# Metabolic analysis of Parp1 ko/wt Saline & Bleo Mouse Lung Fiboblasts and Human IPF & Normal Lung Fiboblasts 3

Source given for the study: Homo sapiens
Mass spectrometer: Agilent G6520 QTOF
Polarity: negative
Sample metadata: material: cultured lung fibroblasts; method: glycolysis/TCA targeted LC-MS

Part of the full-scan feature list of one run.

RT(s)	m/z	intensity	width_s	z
1393	856.978	6.9e2	62	-
1395	256.236	8.8e2	8	-
1396	248.881	7.0e2	20	-
1396	130.084	5.9e2	10	-
1396	260.920	5.7e2	25	-
1397	285.100	1.0e3	60	-
1397	270.933	9.4e2	25	-
1397	152.939	8.3e2	23	-
1398	234.919	1.3e3	9	-
1398	246.889	1.3e3	59	-
1399	194.935	7.2e2	17	-
1400	270.879	8.6e2	21	-
1401	261.054	1.2e3	11	-
1401	984.005	1.2e3	96	-
1401	186.973	7.3e2	39	-
1402	152.935	7.5e2	16	-
1402	989.014	6.1e2	15	-
1402	171.133	6.1e2	7	-
1403	264.952	8.8e2	19	-
1403	130.086	6.6e2	74	-
1403	214.910	6.1e2	12	-
1405	274.049	6.5e2	10	-
1406	1063.020	8.2e2	67	-
1406	208.071	7.1e2	35	-
1407	248.970	1.1e3	34	-
1407	285.096	9.3e2	8	-
1409	337.900	8.9e2	11	-
1409	1034.987	7.8e2	71	-
1409	192.903	7.2e2	11	-
1410	194.905	5.7e2	10	-
1411	176.045	1.1e3	92	-
1411	310.903	8.3e2	6	-
1412	168.913	7.3e2	14	-
1413	364.884	5.6e2	9	-
1414	292.891	1.3e3	128	-
1414	157.122	1.2e3	114	-
1414	332.911	8.2e2	38	-
1414	134.891	7.6e2	27	-
1414	299.004	7.0e2	28	-
1415	1005.978	6.1e2	7	-
1415	209.068	5.6e2	5	-
1416	345.091	5.5e2	13	-
1417	116.970	8.3e2	9	-
1417	276.930	7.6e2	52	-
1419	214.914	5.5e2	16	-
1420	257.921	9.9e2	10	-
1420	197.805	5.7e2	9	-
1421	1005.961	6.2e2	7	-
1423	1176.234	1.1e3	111	-
1423	116.966	8.6e2	13	-
1423	581.955	5.5e2	12	-
1424	233.921	1.0e3	11	-
1424	116.071	7.0e2	14	-
1424	364.889	6.5e2	28	-
1424	1005.973	5.5e2	10	-
1425	192.902	8.0e2	65	-
1425	281.247	6.3e2	12	-
1425	260.915	5.8e2	27	-
1426	270.880	7.6e2	39	-
1426	143.108	5.7e2	26	-
1427	248.974	1.0e3	15	-
1427	270.934	8.5e2	13	-
1428	143.105	7.3e2	38	-
1428	260.920	6.0e2	28	-
1429	261.057	1.3e3	31	-
1429	882.022	5.6e2	12	-
1430	306.855	8.2e2	18	-
1431	248.970	9.6e2	22	-
1433	984.010	1.1e3	18	-
1433	134.892	6.4e2	10	-
1434	314.906	9.1e2	23	-
1436	329.919	5.5e2	14	-
1437	249.034	1.3e3	15	-
1437	310.901	8.5e2	52	-
1438	208.073	8.2e2	15	-
1439	248.886	8.6e2	32	-
1439	176.983	6.6e2	20	-
1439	263.053	6.4e2	25	-
1440	214.914	5.9e2	17	-
1440	121.031	5.5e2	70	-
1442	233.924	1.4e3	58	-
1442	194.903	8.3e2	12	-
1442	338.988	7.5e2	10	-
1442	171.136	6.8e2	35	-
1442	134.895	6.7e2	7	-
1443	248.890	7.3e2	12	-
1443	313.904	6.7e2	10	-
1444	287.911	8.3e2	59	-
1444	152.934	6.7e2	7	-
1445	331.917	6.9e2	50	-
1446	209.933	1.0e3	22	-
1446	335.902	6.8e2	71	-
1447	306.077	1.3e3	15	-
1447	325.014	6.2e2	13	-
1447	305.021	5.9e2	9	-
1447	299.006	5.8e2	23	-
1448	156.944	1.2e3	81	-
1448	396.863	6.7e2	35	-
1450	116.969	8.8e2	19	-
1450	270.930	8.3e2	22	-
1450	241.217	7.5e2	18	-
1451	193.052	1.0e3	38	-
1451	311.908	8.8e2	23	-
1452	248.973	6.8e2	6	-
1453	132.936	9.8e2	66	-
1453	248.885	6.6e2	17	-
1453	194.939	6.3e2	9	-
1454	119.135	1.0e3	38	-
1454	306.856	6.0e2	19	-
1455	270.936	8.2e2	9	-
1455	978.973	7.2e2	36	-
1456	605.996	1.5e3	85	-
1456	292.890	1.3e3	43	-
1456	191.019	8.9e2	86	-
1456	281.246	6.5e2	42	-
1457	152.938	8.6e2	36	-
1458	259.920	9.7e2	107	-
1458	214.916	7.7e2	10	-
1460	248.976	7.1e2	6	-
1460	198.954	6.6e2	22	-
1460	364.889	6.6e2	33	-
1461	192.954	7.4e2	8	-
1462	173.076	7.0e2	99	-
1465	1080.007	7.7e2	66	-
1466	257.924	1.3e3	113	-
1466	605.993	1.1e3	7	-
1466	143.107	6.5e2	44	-
1466	329.922	5.9e2	19	-
1468	256.236	1.0e3	24	-
1468	270.881	7.2e2	13	-
1469	191.021	6.8e2	10	-
1470	194.905	8.9e2	22	-
1470	274.046	5.9e2	12	-
1471	193.051	8.5e2	12	-
1471	260.919	6.8e2	16	-
1471	211.927	6.0e2	18	-
1472	156.942	9.3e2	8	-
1472	176.982	6.2e2	12	-
1473	983.997	1.2e3	46	-
1473	248.975	6.8e2	15	-
1473	335.902	6.8e2	8	-
1473	306.855	5.8e2	20	-
1474	827.984	8.9e2	22	-
1474	248.883	5.7e2	14	-
1475	241.219	6.2e2	17	-
1477	396.862	7.5e2	22	-
1477	230.915	7.1e2	58	-
1478	156.945	1.1e3	61	-
1478	248.044	6.3e2	8	-
1478	150.939	6.2e2	14	-
1479	276.931	7.6e2	42	-
1479	1008.003	6.2e2	64	-
1480	1177.232	6.3e2	9	-
1480	168.912	5.7e2	25	-
1481	332.914	1.2e3	74	-
1481	173.079	5.9e2	8	-
1482	261.056	1.4e3	56	-
1482	276.934	6.1e2	7	-
1485	827.986	9.6e2	50	-
1485	1063.020	7.7e2	66	-
1485	909.053	5.9e2	31	-
1485	487.286	5.6e2	43	-
1486	214.915	6.6e2	16	-
1486	270.879	5.8e2	8	-
1487	581.956	5.8e2	89	-
1488	248.040	6.4e2	9	-
1488	1007.993	6.3e2	18	-
1488	223.019	5.8e2	13	-
1489	260.916	6.3e2	11	-
1490	209.933	1.1e3	28	-
1490	192.906	6.0e2	9	-
1491	285.098	1.1e3	39	-
1491	134.894	6.8e2	9	-
1491	248.976	6.2e2	7	-
1492	982.297	7.4e2	8	-
1493	1010.023	7.1e2	163	-
1493	208.067	6.4e2	7	-
1493	287.912	5.8e2	10	-
1495	157.121	1.0e3	33	-
1495	337.902	7.4e2	8	-
1497	314.906	1.1e3	62	-
1497	364.886	7.4e2	12	-
1498	335.903	5.8e2	19	-
1498	440.870	5.8e2	11	-
1499	116.966	8.8e2	20	-
1499	208.070	8.2e2	93	-
1499	1034.988	7.8e2	90	-
1499	241.216	6.7e2	23	-
1499	331.912	6.3e2	9	-
1500	780.026	1.6e3	80	-
1500	313.908	7.0e2	46	-
1501	176.982	6.5e2	16	-
1503	261.055	1.0e3	8	-
1503	335.900	6.5e2	26	-
1503	396.859	6.3e2	10	-
1504	292.889	1.2e3	12	-
1506	984.005	1.3e3	33	-
1506	214.917	6.8e2	9	-
1507	193.053	1.0e3	50	-
1507	337.898	7.1e2	68	-
1507	331.916	6.7e2	10	-
1509	259.917	9.3e2	13	-
1510	233.924	1.2e3	35	-
1511	248.970	6.6e2	32	-
1512	191.020	8.5e2	13	-
1512	305.021	6.6e2	25	-
1513	276.928	7.2e2	10	-
1513	173.076	6.8e2	31	-
1513	329.916	6.6e2	10	-
1513	230.914	5.6e2	19	-
1515	285.100	1.2e3	19	-
1515	338.896	6.2e2	21	-
1516	292.892	1.1e3	9	-
1516	209.067	6.0e2	13	-
1518	209.932	1.3e3	8	-
1518	332.914	1.2e3	76	-
1518	194.904	9.0e2	31	-
1518	192.902	6.1e2	46	-
1520	116.967	1.0e3	11	-
1520	366.884	5.5e2	14	-
1521	119.135	1.0e3	10	-
1521	310.900	8.1e2	9	-
1522	306.075	1.2e3	80	-
1523	256.233	8.8e2	20	-
1523	856.980	8.3e2	78	-
1523	191.017	8.0e2	12	-
1523	171.138	6.0e2	12	-
1523	194.940	5.6e2	8	-
1524	276.931	9.6e2	52	-
1525	209.935	1.1e3	5	-
1526	313.905	1.0e3	34	-
1527	314.903	9.6e2	10	-
1527	192.955	7.0e2	10	-
1527	257.817	6.7e2	18	-
1527	134.893	6.3e2	33	-
1527	194.922	5.6e2	8	-
1528	260.917	8.0e2	31	-
1529	259.920	1.0e3	43	-
1529	176.982	7.2e2	11	-
1529	130.086	5.9e2	38	-
1530	306.854	7.0e2	14	-
1530	193.051	6.3e2	12	-
1531	256.236	1.0e3	52	-
1531	1008.001	6.9e2	45	-
1533	487.286	6.6e2	9	-
1534	292.890	1.4e3	64	-
1534	331.919	7.7e2	18	-
1535	241.215	5.7e2	24	-
1537	959.984	1.5e3	38	-
1537	983.999	1.3e3	11	-
1537	967.999	1.2e3	90	-
1537	1005.970	9.3e2	132	-
1538	191.019	7.3e2	17	-
1538	270.882	6.2e2	15	-
1538	177.040	6.0e2	12	-
1541	325.015	7.3e2	18	-
1541	171.133	7.1e2	10	-
1541	338.891	6.1e2	14	-
1542	134.894	6.6e2	6	-
1542	230.916	6.4e2	39	-
1543	306.855	5.9e2	25	-
1544	281.248	7.8e2	31	-
1544	152.937	6.8e2	21	-
1544	176.984	6.1e2	7	-
1545	287.912	6.6e2	40	-
1545	581.957	5.6e2	37	-
1546	306.075	9.4e2	23	-
1546	335.899	6.7e2	28	-
1547	882.023	5.8e2	92	-
1547	329.922	5.5e2	15	-
1548	896.007	9.5e2	8	-
1549	116.965	9.4e2	28	-
1549	246.888	8.0e2	27	-
1549	173.078	6.6e2	42	-
1550	155.944	1.5e3	12	-
1550	115.075	7.6e2	34	-
1551	171.137	6.5e2	11	-
1551	214.914	6.3e2	21	-
1551	143.105	5.7e2	66	-
1552	119.135	9.1e2	44	-
1552	364.887	7.8e2	61	-
1552	260.919	6.8e2	16	-
1553	331.918	7.2e2	49	-
1554	284.266	7.2e2	60	-
1555	116.968	8.5e2	7	-
1555	287.910	7.5e2	22	-
1556	263.051	5.7e2	10	-
1557	299.004	5.9e2	53	-
1558	285.098	1.2e3	48	-
1558	209.934	1.1e3	89	-
1558	314.906	1.0e3	25	-
1558	152.938	7.4e2	5	-
1558	196.904	6.2e2	7	-
1558	338.897	5.6e2	41	-
1559	292.888	1.2e3	7	-
1559	325.018	6.5e2	11	-
1559	270.884	5.9e2	6	-
1559	1008.002	5.8e2	41	-
1559	171.102	5.5e2	23	-
1560	255.822	5.6e2	35	-
1561	285.095	1.1e3	14	-
1561	176.981	6.2e2	16	-
1562	186.972	7.1e2	34	-
1562	366.888	5.8e2	33	-
1563	209.068	5.5e2	22	-
1564	257.924	1.2e3	71	-
1564	310.899	7.4e2	17	-
1564	270.933	5.6e2	36	-
1565	263.052	7.0e2	10	-
1565	337.895	6.6e2	35	-
1565	271.085	5.5e2	15	-
1567	332.913	1.2e3	54	-
1567	186.972	6.5e2	17	-
1567	335.903	5.6e2	8	-
1567	241.216	5.5e2	8	-
1568	134.891	6.1e2	21	-
1569	260.917	8.2e2	36	-
1569	173.076	5.8e2	20	-
1569	176.984	5.7e2	11	-
1570	230.913	5.7e2	22	-
1571	233.923	1.4e3	57	-
1571	152.936	7.0e2	61	-
1572	234.922	1.3e3	154	-
1572	259.920	1.1e3	19	-
1573	193.051	1.1e3	5	-
1573	194.903	9.1e2	13	-
1573	287.914	7.7e2	12	-
1573	194.938	6.9e2	26	-
1573	192.956	6.2e2	35	-
1574	249.035	1.5e3	15	-
1574	257.816	5.5e2	15	-
1575	310.903	7.3e2	18	-
1575	248.043	6.0e2	34	-
1575	1007.987	5.7e2	13	-
1576	306.074	1.0e3	29	-
1576	276.929	8.1e2	9	-
1577	191.019	8.4e2	41	-
1577	248.883	6.1e2	20	-
1578	246.889	6.8e2	37	-
1579	335.898	7.2e2	11	-
1580	1034.984	6.5e2	19	-
1580	115.075	5.7e2	24	-
1581	94.981	6.7e2	12	-
1582	176.044	1.1e3	53	-
1582	276.934	8.0e2	20	-
1582	134.893	7.9e2	14	-
1582	287.912	5.9e2	42	-
1583	248.972	7.3e2	10	-
1584	984.008	1.1e3	43	-
1584	281.249	8.5e2	11	-
1584	257.818	5.9e2	11	-
1585	285.099	1.2e3	9	-
1585	130.087	6.3e2	39	-
1585	263.052	5.9e2	7	-
1587	335.903	6.8e2	14	-
1587	211.928	6.6e2	12	-
1587	194.903	6.3e2	15	-
1587	325.017	6.0e2	26	-
1588	983.993	1.2e3	6	-
1589	233.925	1.1e3	12	-
1590	1063.021	8.0e2	46	-
1590	329.921	6.0e2	40	-
1591	193.055	9.2e2	7	-
1592	259.918	9.0e2	14	-
1592	311.907	7.6e2	58	-
1593	310.900	8.4e2	7	-
1593	331.914	7.0e2	16	-
1593	299.003	6.1e2	21	-
1594	959.971	8.3e2	12	-
1594	276.929	6.8e2	8	-
1596	285.101	1.1e3	8	-
1597	256.238	8.5e2	16	-
1598	285.097	1.3e3	11	-
1598	230.916	5.9e2	17	-
1598	856.973	5.5e2	17	-
1599	119.135	1.0e3	22	-
1599	335.899	5.9e2	4	-
1600	256.233	8.6e2	14	-
1600	134.893	5.7e2	17	-
1601	197.808	6.7e2	12	-
1601	270.934	6.1e2	7	-
1601	255.820	5.6e2	11	-
1602	176.982	6.2e2	21	-
1603	156.944	1.2e3	87	-
1603	94.979	5.8e2	24	-
1604	263.052	5.8e2	15	-
1606	310.901	6.4e2	6	-
1606	331.921	5.7e2	10	-
1607	234.922	8.9e2	43	-
1608	257.817	6.6e2	19	-
1608	999.029	5.7e2	4	-
1609	176.985	5.5e2	5	-
1610	292.890	1.5e3	36	-
1610	186.973	7.5e2	13	-
1611	256.236	9.0e2	7	-
1612	988.670	8.5e2	7	-
1612	1010.023	7.5e2	37	-
1612	343.073	7.2e2	6	-
1614	1176.234	1.4e3	62	1
1614	256.234	8.6e2	6	-
